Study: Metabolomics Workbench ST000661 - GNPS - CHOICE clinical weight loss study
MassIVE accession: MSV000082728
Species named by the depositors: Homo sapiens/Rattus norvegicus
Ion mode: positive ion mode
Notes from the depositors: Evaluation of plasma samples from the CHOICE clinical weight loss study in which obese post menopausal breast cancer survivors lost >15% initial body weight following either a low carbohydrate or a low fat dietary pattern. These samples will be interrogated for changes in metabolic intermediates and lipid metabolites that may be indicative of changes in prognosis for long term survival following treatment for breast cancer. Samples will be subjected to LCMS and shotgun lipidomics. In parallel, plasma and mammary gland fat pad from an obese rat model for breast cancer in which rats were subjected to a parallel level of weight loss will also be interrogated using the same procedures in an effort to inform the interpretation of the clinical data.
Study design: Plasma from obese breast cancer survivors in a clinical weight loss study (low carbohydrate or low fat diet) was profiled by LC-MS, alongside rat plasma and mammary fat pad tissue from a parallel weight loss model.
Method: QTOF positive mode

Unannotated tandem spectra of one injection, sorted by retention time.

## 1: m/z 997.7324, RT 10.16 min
BEGIN PEAKS
116.9682  5
168.9855  7
195.0364  100
247.2439  5
263.2381  3
293.2298  5
334.1797  3
339.2907  5
369.3481  3
573.4943  6
575.5028  18
577.5392  6
601.5090  20
601.5220  15
601.5417  9
623.5078  12
625.5121  24
647.5102  12
649.5137  33
650.5153  36
650.5558  3
651.5268  25
652.5373  37
673.4988  5
673.5355  8
674.5151  6
839.7026  5
851.7133  19
852.7166  3
877.7376  14
903.7576  7
929.7334  7
929.7721  4
980.6995  22
980.7830  22
994.5561  8
END PEAKS

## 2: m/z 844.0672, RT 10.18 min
BEGIN PEAKS
184.0774  72
630.9864  100
799.8466  75
END PEAKS

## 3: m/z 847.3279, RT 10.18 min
BEGIN PEAKS
263.2340  3
265.2561  2
313.2686  2
547.4714  57
548.4695  6
549.4851  100
550.4876  9
551.5026  19
573.4860  89
574.4892  9
575.5031  62
576.5075  7
577.5185  5
601.5154  52
602.5186  6
603.5331  3
811.7172  4
829.7288  17
830.7291  4
END PEAKS

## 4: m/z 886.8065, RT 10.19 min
BEGIN PEAKS
123.1176  3
135.1181  3
239.2390  8
245.2266  5
261.2239  4
263.2370  14
265.2552  5
313.2751  9
319.2612  6
337.2719  8
339.2882  3
543.4702  5
563.5023  3
564.5002  6
565.5099  6
571.6817  3
573.4851  57
575.5001  100
577.5123  27
587.4955  7
588.5065  5
589.5151  10
590.5222  7
591.5255  4
599.5007  88
601.5159  57
603.5458  4
604.5799  3
612.5057  5
613.5102  3
627.5193  3
837.7239  4
855.7406  25
868.8390  9
869.7526  9
872.7696  5
END PEAKS

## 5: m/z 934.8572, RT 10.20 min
BEGIN PEAKS
264.2687  5
293.2268  2
311.2412  6
327.2915  3
337.2704  4
575.5061  9
587.5061  5
588.6162  3
589.5182  100
606.6188  18
612.6085  11
613.5049  3
613.5254  5
623.4987  3
624.6339  2
625.5199  2
635.4954  9
637.5187  14
647.4985  14
649.5162  9
652.6274  3
661.5280  4
852.7190  5
905.7509  12
916.8487  43
917.7574  20
931.8085  2
END PEAKS

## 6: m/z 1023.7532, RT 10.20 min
BEGIN PEAKS
116.9695  6
168.9855  9
195.0359  100
599.5013  27
625.5385  3
627.5307  11
877.7280  19
878.7408  13
1023.7427  91
END PEAKS

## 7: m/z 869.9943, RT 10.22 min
BEGIN PEAKS
261.2243  15
262.2557  5
264.2688  19
264.2957  3
265.2703  22
266.2934  4
289.2279  3
317.2480  6
387.3549  5
525.4650  11
525.5041  4
543.4949  15
563.4832  4
573.4811  3
575.5101  6
577.5144  13
586.5945  9
587.5776  4
587.5880  9
588.6080  6
589.5906  16
599.5036  63
617.5029  12
617.5305  8
715.5828  4
837.7422  7
855.7370  100
END PEAKS

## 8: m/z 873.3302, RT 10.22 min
BEGIN PEAKS
261.2220  3
263.2372  3
313.2739  2
573.4869  29
575.5032  100
577.5179  24
599.5029  74
601.5181  14
837.7310  4
855.7436  26
END PEAKS

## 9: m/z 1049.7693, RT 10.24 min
BEGIN PEAKS
116.9673  4
116.9781  4
195.0362  100
599.5033  2
903.7370  6
954.7173  6
954.7510  6
954.7748  19
1049.7711  62
END PEAKS

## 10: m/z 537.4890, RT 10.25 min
BEGIN PEAKS
67.0572  2
81.0708  4
195.0367  6
282.0487  15
327.9608  11
537.4869  100
END PEAKS

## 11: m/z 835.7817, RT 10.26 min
BEGIN PEAKS
263.2358  3
313.2735  3
314.2769  3
339.2874  2
535.4718  19
536.4760  31
537.4866  56
538.4899  98
547.4717  7
548.4751  13
549.4852  9
550.4914  16
552.4971  3
561.4868  41
562.4894  100
563.5012  13
564.5058  27
575.5045  39
576.5055  84
577.5182  13
578.5208  40
589.5186  7
590.5210  18
592.5321  4
603.5372  2
818.7318  6
833.1314  2
END PEAKS

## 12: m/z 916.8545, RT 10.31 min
BEGIN PEAKS
262.2530  3
264.2669  4
549.4797  3
575.4988  5
577.5237  10
599.4958  3
601.5128  12
601.5369  4
603.5354  13
614.6228  5
616.6017  5
621.4926  4
634.6102  7
636.6252  5
647.5071  3
660.5090  3
856.7533  3
898.8538  66
899.7626  15
903.7429  53
913.8018  5
913.9456  5
916.8475  100
END PEAKS

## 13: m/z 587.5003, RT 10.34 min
BEGIN PEAKS
81.0716  2
83.0886  3
116.9696  3
393.0402  16
587.5026  100
END PEAKS

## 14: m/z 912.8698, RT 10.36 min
BEGIN PEAKS
263.2372  4
264.2698  6
289.2535  6
563.5066  8
565.5224  5
566.5228  6
575.4941  5
575.5168  3
587.5033  7
589.5173  41
599.5025  42
601.5144  27
603.5363  11
612.6068  12
613.5159  69
615.5343  100
617.5460  22
617.5780  3
625.5167  29
627.5344  24
630.6154  10
632.6313  25
639.5268  11
650.6451  9
653.5475  4
833.5314  4
854.7166  9
854.7620  5
877.7686  13
891.7267  4
894.8655  50
895.7710  84
909.9486  8
END PEAKS

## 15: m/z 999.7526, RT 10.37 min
BEGIN PEAKS
195.0342  12
205.2171  8
577.5323  34
601.5233  47
652.5343  7
879.7297  25
879.7745  25
999.7382  100
END PEAKS

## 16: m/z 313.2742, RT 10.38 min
BEGIN PEAKS
91.0545  20
95.0879  3
149.0223  28
205.0867  13
313.2752  100
END PEAKS

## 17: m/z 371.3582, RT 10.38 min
BEGIN PEAKS
114.9522  3
116.9684  54
118.9829  4
134.9775  5
152.9888  2
159.0141  2
184.8549  3
195.0356  100
226.9049  2
237.0863  3
268.9494  12
295.0027  3
310.9961  19
329.0055  33
353.0423  7
355.0810  4
371.3588  26
END PEAKS

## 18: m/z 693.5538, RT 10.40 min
BEGIN PEAKS
325.2083  2
693.5616  100
END PEAKS

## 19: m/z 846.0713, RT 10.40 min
BEGIN PEAKS
221.0498  13
563.4963  100
589.5220  62
591.5469  62
603.5250  84
785.6721  24
827.7246  74
842.7145  74
END PEAKS

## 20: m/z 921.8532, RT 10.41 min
BEGIN PEAKS
123.1179  3
135.1166  3
149.1327  2
175.1487  2
245.2268  4
247.2425  4
263.2357  7
265.2535  13
319.2613  2
337.2706  6
339.2897  9
527.4854  5
545.4936  4
575.5035  8
599.5001  8
599.6199  6
601.5175  100
601.5505  3
602.5530  7
603.5324  87
606.3259  2
627.5368  9
629.5560  2
865.7605  6
883.7727  14
883.8336  3
900.7968  3
921.8575  11
END PEAKS

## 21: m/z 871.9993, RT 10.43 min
BEGIN PEAKS
261.2518  10
262.2502  14
263.2609  14
264.2632  19
339.2894  16
447.4143  19
545.4932  35
574.4888  36
576.5057  36
577.5137  21
589.6118  40
600.5031  29
601.5134  47
601.5280  18
613.6161  29
615.6130  37
617.6359  22
839.7496  34
853.7756  17
854.7279  43
857.7656  100
END PEAKS

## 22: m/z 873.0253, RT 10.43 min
BEGIN PEAKS
83.0850  2
250.2565  3
263.2415  4
268.2642  4
313.2728  5
337.2774  3
550.5092  3
551.5016  6
571.4836  3
573.4888  31
575.5033  100
576.5057  3
577.5176  26
590.5855  3
599.5084  68
599.6030  2
601.5172  34
603.5251  10
616.6266  2
854.7733  6
854.8248  2
854.8587  3
855.7375  38
870.0966  6
END PEAKS

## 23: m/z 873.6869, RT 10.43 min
BEGIN PEAKS
263.2369  5
313.2761  8
573.4769  8
574.4802  5
574.5091  3
575.5047  100
576.5023  31
577.5191  87
578.5328  22
599.5119  10
600.4941  15
600.5112  3
601.5182  86
856.7458  13
857.7610  13
END PEAKS

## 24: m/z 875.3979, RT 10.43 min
BEGIN PEAKS
263.2363  4
265.2521  2
313.2738  2
573.4908  4
575.5038  94
576.5098  11
577.5200  88
578.5253  10
579.5308  3
601.5201  100
602.5255  12
603.5350  12
839.7433  2
857.7595  13
858.7612  3
END PEAKS

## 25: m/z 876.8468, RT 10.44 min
BEGIN PEAKS
263.2376  3
264.2415  3
265.2513  2
314.2781  2
574.4919  3
575.5024  28
576.5064  78
577.5114  100
578.5219  76
579.5247  77
580.5383  3
581.5371  3
601.5182  21
602.5214  81
603.5256  96
604.5360  9
605.5398  9
841.7508  4
859.7645  23
874.0123  4
END PEAKS

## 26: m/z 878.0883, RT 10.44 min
BEGIN PEAKS
263.2363  2
264.2391  3
265.2505  2
266.2552  2
314.2770  2
575.4995  12
576.5048  42
577.5102  85
578.5175  100
579.5239  73
580.5286  55
581.5429  3
601.5178  8
602.5209  41
603.5256  78
604.5288  74
605.5413  8
606.5448  7
842.7640  3
860.7631  25
875.0048  5
END PEAKS

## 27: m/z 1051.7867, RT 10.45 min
BEGIN PEAKS
116.9690  6
134.9760  2
195.0356  100
313.2703  2
577.5129  4
603.5366  19
629.5349  5
629.5616  2
649.5169  6
651.5294  9
677.5490  5
905.7615  6
906.7668  4
907.7631  2
1021.6409  2
1051.7852  84
END PEAKS

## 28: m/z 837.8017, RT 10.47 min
BEGIN PEAKS
239.2367  2
524.4706  2
535.4764  3
536.4749  5
537.4868  40
538.4905  71
549.4888  7
550.4926  12
551.5050  9
552.5058  19
563.5036  48
564.5060  100
565.5168  4
566.5195  8
577.5165  26
578.5233  57
580.5382  3
591.5363  3
592.5351  10
820.7442  4
END PEAKS

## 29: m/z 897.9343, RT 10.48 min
BEGIN PEAKS
261.2314  2
264.2693  3
265.2534  7
266.2740  3
327.2906  2
339.2839  3
575.4980  19
589.5165  100
591.5324  74
598.4913  4
599.5042  8
600.4870  2
600.5146  6
601.5175  62
602.5201  4
603.5333  49
615.5334  15
615.6305  4
616.6265  6
617.5658  4
871.7642  5
880.7427  6
888.8018  8
END PEAKS

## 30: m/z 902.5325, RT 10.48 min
BEGIN PEAKS
147.1177  3
263.2383  5
265.2497  4
289.2554  4
313.2677  4
337.2731  3
339.2868  5
341.3112  3
552.5037  4
575.4993  3
576.5063  7
577.5164  16
578.5206  29
579.5195  7
599.4987  21
600.5000  38
601.5160  66
602.5196  100
603.5283  74
604.5350  85
605.5429  40
605.5797  4
606.5497  23
607.5532  13
627.5271  8
628.5327  28
629.5419  12
866.7576  4
867.7756  13
884.7762  45
885.7722  30
885.8455  4
898.9537  12
899.9374  9
900.8126  4
900.8719  3
END PEAKS

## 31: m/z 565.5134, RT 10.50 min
BEGIN PEAKS
71.0872  2
116.9675  10
195.0378  27
268.9491  5
310.9933  7
329.0090  18
371.0537  100
371.2513  4
565.5182  82
END PEAKS

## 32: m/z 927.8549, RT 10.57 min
BEGIN PEAKS
203.1788  8
204.1821  3
269.2271  7
270.2297  3
287.2368  12
288.2400  6
339.2903  7
340.2944  4
341.3055  7
342.3069  4
577.5213  3
578.5211  4
580.5351  3
603.5342  10
604.5352  24
605.5490  53
606.5533  100
625.5186  16
626.5210  40
627.5331  20
628.5366  39
630.5565  3
653.5533  3
654.5498  8
892.7808  3
910.7939  35
924.8800  4
END PEAKS

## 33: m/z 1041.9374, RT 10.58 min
BEGIN PEAKS
147.1180  4
163.1519  2
195.0378  1
369.3493  36
369.3730  3
577.5273  12
673.6003  16
881.7369  8
882.7635  4
883.7617  44
898.7278  2
907.7812  1
957.7838  17
957.8096  2
988.7869  4
1006.8128  1
1041.9337  100
END PEAKS

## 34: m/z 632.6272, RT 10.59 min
BEGIN PEAKS
252.2693  3
264.2674  27
278.2797  8
282.2715  5
602.6205  2
614.6238  10
632.6310  100
END PEAKS

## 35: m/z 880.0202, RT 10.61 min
BEGIN PEAKS
265.2512  2
575.5002  3
576.5058  6
577.5149  28
578.5211  63
579.5251  100
580.5289  79
581.5397  11
582.5438  9
603.5323  10
604.5375  32
605.5410  67
606.5441  60
862.7858  6
877.0242  2
END PEAKS

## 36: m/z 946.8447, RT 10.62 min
BEGIN PEAKS
59.0632  1
60.0865  1
88.0757  4
114.0926  1
337.2746  1
352.1868  1
370.3597  1
551.4942  1
576.5158  3
577.5177  9
577.5493  1
578.5172  19
578.5560  1
579.5255  22
579.5749  1
580.5208  21
580.5487  4
581.5463  3
603.5302  4
604.5358  12
605.5414  25
605.5789  1
606.5377  14
606.5989  1
642.6751  2
886.7404  2
929.7509  2
943.8160  2
946.8520  100
END PEAKS

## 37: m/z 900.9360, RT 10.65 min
BEGIN PEAKS
250.2543  3
547.4665  3
575.4952  3
577.5115  10
579.5356  6
599.5012  8
599.6286  2
600.5093  4
601.5172  100
602.5230  4
603.5339  60
605.5485  5
618.6196  8
627.5296  9
636.6243  2
882.8615  3
883.7679  10
883.7939  6
897.9501  5
END PEAKS

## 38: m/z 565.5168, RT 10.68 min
BEGIN PEAKS
57.0757  2
195.0319  11
310.9984  9
341.3555  5
371.0527  14
563.7166  4
565.5148  100
END PEAKS

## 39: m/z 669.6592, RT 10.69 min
BEGIN PEAKS
147.1154  3
148.1225  4
161.1308  3
162.1349  4
165.1621  2
190.1660  2
204.1817  4
205.1968  3
217.1813  3
220.2118  3
243.2108  2
245.2220  4
258.2357  2
288.2743  5
369.3503  24
370.3559  75
371.3577  100
372.3632  39
END PEAKS

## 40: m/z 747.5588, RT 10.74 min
BEGIN PEAKS
147.1181  5
195.0387  2
205.1888  6
259.2448  4
319.1914  36
319.2238  4
369.3521  29
379.2151  8
379.2378  1
747.5566  100
END PEAKS
